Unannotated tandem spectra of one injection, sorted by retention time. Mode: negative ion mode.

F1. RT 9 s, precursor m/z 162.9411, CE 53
{"mz_array": [61.9884, 91.9902, 139.9349, 146.1043], "intensity_array": [999, 45, 33, 31]}

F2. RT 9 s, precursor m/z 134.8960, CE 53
{"mz_array": [65.0147, 70.9341, 74.0784, 76.0576, 92.0266, 99.9268, 134.8963], "intensity_array": [189, 75, 78, 86, 291, 809, 999]}

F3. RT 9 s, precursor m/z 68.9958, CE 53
{"mz_array": [51.8418], "intensity_array": [999]}

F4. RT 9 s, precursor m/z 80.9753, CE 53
{"mz_array": [59.8661, 60.9982, 72.2005, 78.2326], "intensity_array": [928, 987, 999, 993]}

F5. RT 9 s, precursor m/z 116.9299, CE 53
{"mz_array": [59.9514, 73.0297, 80.0551, 91.9906, 99.9269, 116.9300], "intensity_array": [25, 86, 25, 26, 999, 471]}

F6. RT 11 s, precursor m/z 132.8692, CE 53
{"mz_array": [68.9959, 71.0141, 83.0281, 91.9904, 115.0053, 115.9224, 132.8693], "intensity_array": [999, 275, 77, 91, 234, 134, 812]}

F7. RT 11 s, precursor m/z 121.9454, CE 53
{"mz_array": [53.6618, 55.6009, 56.0355, 61.9884, 81.8439, 82.3664, 84.6507, 91.9923, 95.3810, 104.6989], "intensity_array": [35, 32, 41, 999, 38, 37, 34, 36, 37, 45]}

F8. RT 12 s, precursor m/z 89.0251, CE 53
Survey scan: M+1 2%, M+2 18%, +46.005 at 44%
{"mz_array": [77.1388, 79.2162, 89.0250], "intensity_array": [118, 128, 999]}

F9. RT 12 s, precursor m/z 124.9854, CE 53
{"mz_array": [54.0366, 55.9312, 61.9884, 62.0501, 91.9917], "intensity_array": [33, 33, 999, 37, 50]}

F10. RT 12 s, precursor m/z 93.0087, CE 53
{"mz_array": [65.0146, 66.0694, 71.9856, 77.9548, 93.0104], "intensity_array": [999, 308, 293, 291, 975]}

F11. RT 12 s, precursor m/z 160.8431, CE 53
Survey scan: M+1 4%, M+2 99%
{"mz_array": [68.0210, 87.9424, 91.9928, 99.9273, 160.8435], "intensity_array": [269, 276, 318, 273, 999]}

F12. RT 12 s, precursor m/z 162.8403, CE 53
{"mz_array": [52.0341, 61.9883, 78.0803, 79.8915, 91.9895, 94.9950, 162.8408], "intensity_array": [29, 999, 29, 30, 49, 29, 129]}

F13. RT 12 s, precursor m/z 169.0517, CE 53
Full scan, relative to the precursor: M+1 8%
{"mz_array": [57.0344, 69.0126, 91.9899, 115.9907, 146.1639, 169.0519], "intensity_array": [859, 691, 794, 708, 793, 999]}

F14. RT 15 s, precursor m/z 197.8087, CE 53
{"mz_array": [61.9884, 78.0426, 82.0778, 160.8434, 162.8402, 197.8096], "intensity_array": [738, 383, 448, 537, 999, 594]}

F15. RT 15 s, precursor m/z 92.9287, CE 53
{"mz_array": [65.0147, 92.9290], "intensity_array": [999, 489]}

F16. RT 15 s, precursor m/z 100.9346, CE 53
{"mz_array": [50.0722, 91.9920, 100.9346], "intensity_array": [809, 999, 950]}

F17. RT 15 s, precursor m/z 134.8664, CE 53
{"mz_array": [62.9929, 84.0851, 92.0264, 96.9557, 99.9268, 134.8669], "intensity_array": [111, 85, 191, 91, 777, 999]}

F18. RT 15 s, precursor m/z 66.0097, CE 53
{"mz_array": [66.0098], "intensity_array": [999]}

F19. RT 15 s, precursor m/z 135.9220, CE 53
{"mz_array": [60.4762, 61.3280, 61.9884], "intensity_array": [67, 67, 999]}

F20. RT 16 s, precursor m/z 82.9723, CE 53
{"mz_array": [53.0107, 54.6402], "intensity_array": [939, 999]}

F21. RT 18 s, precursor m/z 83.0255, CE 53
{"mz_array": [62.5148, 68.6788, 83.0255], "intensity_array": [121, 132, 999]}

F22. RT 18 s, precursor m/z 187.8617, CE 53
{"mz_array": [55.9273, 61.9884, 91.9917, 95.9797, 141.8696, 156.1858], "intensity_array": [184, 999, 275, 253, 750, 213]}

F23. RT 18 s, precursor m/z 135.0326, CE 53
{"mz_array": [65.0146, 69.0577, 85.9276, 91.9922, 92.0263, 99.9269, 106.1192, 135.0331], "intensity_array": [368, 142, 148, 352, 673, 999, 175, 602]}

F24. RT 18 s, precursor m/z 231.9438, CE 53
{"mz_array": [61.9883, 91.9900, 95.9870, 99.9269, 159.9804, 163.0472], "intensity_array": [999, 101, 67, 167, 67, 61]}

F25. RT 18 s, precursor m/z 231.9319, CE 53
{"mz_array": [61.9883, 91.9899, 99.9271, 104.0852, 106.8873, 129.1358, 159.8495], "intensity_array": [999, 107, 103, 58, 57, 60, 65]}

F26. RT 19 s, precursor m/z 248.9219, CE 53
{"mz_array": [61.9885, 91.9904, 98.0071, 99.9268, 201.1705], "intensity_array": [326, 307, 248, 999, 275]}

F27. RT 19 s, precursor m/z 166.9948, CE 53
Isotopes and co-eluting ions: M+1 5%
{"mz_array": [62.1652, 63.2270, 68.9959, 70.3511, 74.7948, 82.7860, 84.1896, 85.5581, 96.1098, 152.9897], "intensity_array": [167, 171, 999, 193, 192, 187, 221, 197, 178, 187]}

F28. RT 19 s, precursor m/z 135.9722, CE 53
{"mz_array": [61.9885, 91.9891, 91.9942, 100.9278, 135.9727], "intensity_array": [999, 124, 107, 103, 254]}

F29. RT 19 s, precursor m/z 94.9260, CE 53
{"mz_array": [50.3573, 50.7454, 53.9764, 73.8396, 74.7317, 94.9261], "intensity_array": [552, 497, 606, 816, 654, 999]}

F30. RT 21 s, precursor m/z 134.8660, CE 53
{"mz_array": [63.0021, 92.0263, 99.9271, 134.8669], "intensity_array": [85, 298, 549, 999]}

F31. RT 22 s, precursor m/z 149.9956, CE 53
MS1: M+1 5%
{"mz_array": [52.1119, 58.4843, 75.7834, 91.9914, 95.5320, 106.9269], "intensity_array": [388, 421, 512, 999, 535, 495]}

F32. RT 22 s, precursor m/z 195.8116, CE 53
{"mz_array": [59.9347, 61.9885, 91.9907, 160.8436, 195.8131], "intensity_array": [237, 407, 396, 999, 448]}

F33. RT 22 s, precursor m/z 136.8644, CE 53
{"mz_array": [50.9489, 91.9899, 99.9268, 136.8640], "intensity_array": [209, 438, 621, 999]}

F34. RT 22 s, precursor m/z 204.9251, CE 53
{"mz_array": [61.9883, 75.4460, 91.9904, 93.4695, 120.1612], "intensity_array": [999, 92, 230, 139, 101]}

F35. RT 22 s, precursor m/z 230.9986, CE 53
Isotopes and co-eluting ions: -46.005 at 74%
{"mz_array": [52.9450, 68.9959, 91.9914, 156.1637], "intensity_array": [190, 999, 636, 247]}

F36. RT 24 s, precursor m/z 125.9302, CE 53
{"mz_array": [59.6539, 65.9990, 70.8194, 71.6681, 79.2694, 91.9925, 93.5543, 125.9310], "intensity_array": [761, 934, 708, 763, 686, 999, 932, 904]}

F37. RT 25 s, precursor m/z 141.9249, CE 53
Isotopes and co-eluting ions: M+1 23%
{"mz_array": [61.9886, 91.9898, 91.9948, 99.9270, 109.9350, 118.8670], "intensity_array": [287, 522, 208, 999, 365, 226]}

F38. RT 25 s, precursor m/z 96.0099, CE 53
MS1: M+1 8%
{"mz_array": [50.0034, 68.0143, 91.9879, 91.9932, 96.0101], "intensity_array": [585, 999, 323, 463, 454]}

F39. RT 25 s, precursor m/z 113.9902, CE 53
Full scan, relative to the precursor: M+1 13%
{"mz_array": [59.8991, 68.9959, 69.9995, 91.9911, 106.0433], "intensity_array": [425, 787, 882, 999, 399]}

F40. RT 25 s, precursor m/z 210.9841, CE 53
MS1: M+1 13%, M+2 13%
{"mz_array": [54.4332, 56.6898, 58.2780, 73.7199, 84.7184, 86.5109, 91.9917, 105.6922, 107.8649, 126.4704], "intensity_array": [645, 726, 716, 745, 796, 794, 999, 790, 719, 782]}

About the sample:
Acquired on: Thermo Q Exactive Orbitrap
Study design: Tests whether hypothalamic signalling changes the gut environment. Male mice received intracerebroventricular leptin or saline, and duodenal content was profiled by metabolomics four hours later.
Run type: blank
Dataset: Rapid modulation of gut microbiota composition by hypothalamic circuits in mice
